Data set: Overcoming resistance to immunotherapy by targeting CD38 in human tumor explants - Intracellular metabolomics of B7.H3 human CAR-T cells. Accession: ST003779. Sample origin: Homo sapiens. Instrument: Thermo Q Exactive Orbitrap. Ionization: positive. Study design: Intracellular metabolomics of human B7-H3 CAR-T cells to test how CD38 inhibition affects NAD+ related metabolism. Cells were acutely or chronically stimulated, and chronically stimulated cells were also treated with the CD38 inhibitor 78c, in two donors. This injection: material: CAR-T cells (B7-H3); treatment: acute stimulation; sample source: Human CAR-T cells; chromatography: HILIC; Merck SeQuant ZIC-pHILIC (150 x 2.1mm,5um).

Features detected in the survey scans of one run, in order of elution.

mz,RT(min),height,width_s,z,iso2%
235.130,0.35,5.0e5,7,-,-
204.088,0.35,5.0e5,6,-,-
174.078,0.35,4.9e5,6,-,-
243.135,0.35,4.8e5,7,-,-
194.093,0.35,4.8e5,7,-,-
231.136,0.35,4.8e5,6,-,-
219.124,0.35,4.8e5,6,-,-
261.146,0.35,4.8e5,7,-,-
199.119,0.35,4.8e5,6,-,-
241.120,0.35,4.7e5,7,-,-
217.109,0.35,4.7e5,6,-,-
248.114,0.35,4.7e5,8,-,-
203.104,0.35,4.5e5,6,-,-
172.108,0.35,4.5e5,6,-,-
182.104,0.35,4.4e5,7,-,-
256.131,0.35,4.3e5,7,-,-
180.077,0.35,4.2e5,6,-,-
275.125,0.35,4.2e5,7,-,-
207.088,0.35,4.1e5,7,-,-
262.130,0.35,4.1e5,8,-,-
152.093,0.35,4.0e5,7,-,-
176.082,0.35,3.9e5,6,-,-
286.141,0.35,3.9e5,6,-,-
215.104,0.35,3.8e5,6,-,-
285.146,0.35,3.8e5,7,-,-
289.141,0.35,3.7e5,5,-,-
221.115,0.35,3.7e5,6,-,-
277.141,0.35,3.7e5,7,-,-
171.088,0.35,3.7e5,7,-,-
237.135,0.35,3.7e5,8,-,-
212.114,0.35,3.6e5,6,-,-
226.130,0.35,3.6e5,5,-,-
300.157,0.35,3.4e5,7,-,-
268.131,0.35,3.4e5,7,-,-
190.098,0.35,3.4e5,6,-,-
270.146,0.35,3.4e5,8,-,-
252.146,0.35,3.2e5,8,-,-
274.141,0.35,3.2e5,5,-,-
266.125,0.35,3.1e5,14,-,-
272.126,0.35,3.0e5,5,-,-
115.050,0.49,3.0e5,8,-,-
142.098,0.51,1.1e6,7,-,-
211.119,0.51,8.1e5,8,-,-
219.099,0.51,6.3e5,7,-,-
210.099,0.51,5.4e5,7,-,-
250.130,0.51,5.3e5,8,-,-
115.087,0.53,1.7e6,8,-,-
197.104,0.53,1.4e6,7,-,-
217.120,0.53,1.2e6,7,-,-
142.061,0.53,1.1e6,7,-,-
195.088,0.53,1.1e6,7,-,-
183.088,0.53,9.9e5,7,-,-
144.077,0.53,8.8e5,7,-,-
183.124,0.53,8.6e5,7,-,-
124.051,0.53,8.4e5,7,-,-
129.102,0.53,8.3e5,7,-,-
223.119,0.53,6.9e5,8,-,-
180.113,0.53,6.9e5,8,-,-
247.130,0.53,6.8e5,7,-,-
224.115,0.53,6.6e5,7,-,-
222.135,0.53,6.5e5,7,-,-
185.104,0.53,6.5e5,7,-,-
171.088,0.53,6.2e5,7,-,-
221.104,0.53,5.7e5,6,-,-
196.120,0.53,5.7e5,6,-,-
238.130,0.53,5.5e5,6,-,-
113.082,0.53,5.4e5,7,-,-
127.050,0.53,5.4e5,13,-,-
248.115,0.53,4.6e5,7,-,-
199.119,0.53,4.6e5,7,-,-
227.114,0.53,4.6e5,10,-,-
221.115,0.53,4.5e5,6,-,-
198.099,0.53,4.4e5,15,-,-
169.072,0.53,4.4e5,7,-,-
225.135,0.53,4.2e5,8,-,-
151.062,0.53,4.2e5,11,-,-
186.088,0.53,4.2e5,6,-,-
231.136,0.53,4.1e5,8,-,-
235.119,0.53,4.1e5,8,-,-
182.129,0.53,4.0e5,8,-,-
251.125,0.53,3.8e5,20,-,-
198.124,0.53,3.7e5,10,-,-
252.109,0.53,3.5e5,10,-,-
199.083,0.53,3.5e5,6,-,-
136.051,0.53,3.5e5,8,-,-
249.146,0.53,3.4e5,15,-,-
168.088,0.53,3.2e5,7,-,-
166.062,0.53,3.0e5,8,-,-
211.083,0.53,3.0e5,6,-,-
254.125,0.53,3.0e5,13,-,-
188.103,0.53,3.0e5,5,-,-
119.082,0.61,8.2e5,11,-,-
193.109,0.75,2.4e6,5,-,-
155.093,0.75,2.4e6,5,-,-
170.093,0.75,2.3e6,5,-,-
145.097,0.75,2.3e6,5,-,-
167.093,0.75,2.2e6,5,-,-
123.067,0.75,2.2e6,5,-,-
169.109,0.75,2.2e6,5,-,-
156.077,0.75,2.1e6,5,-,-
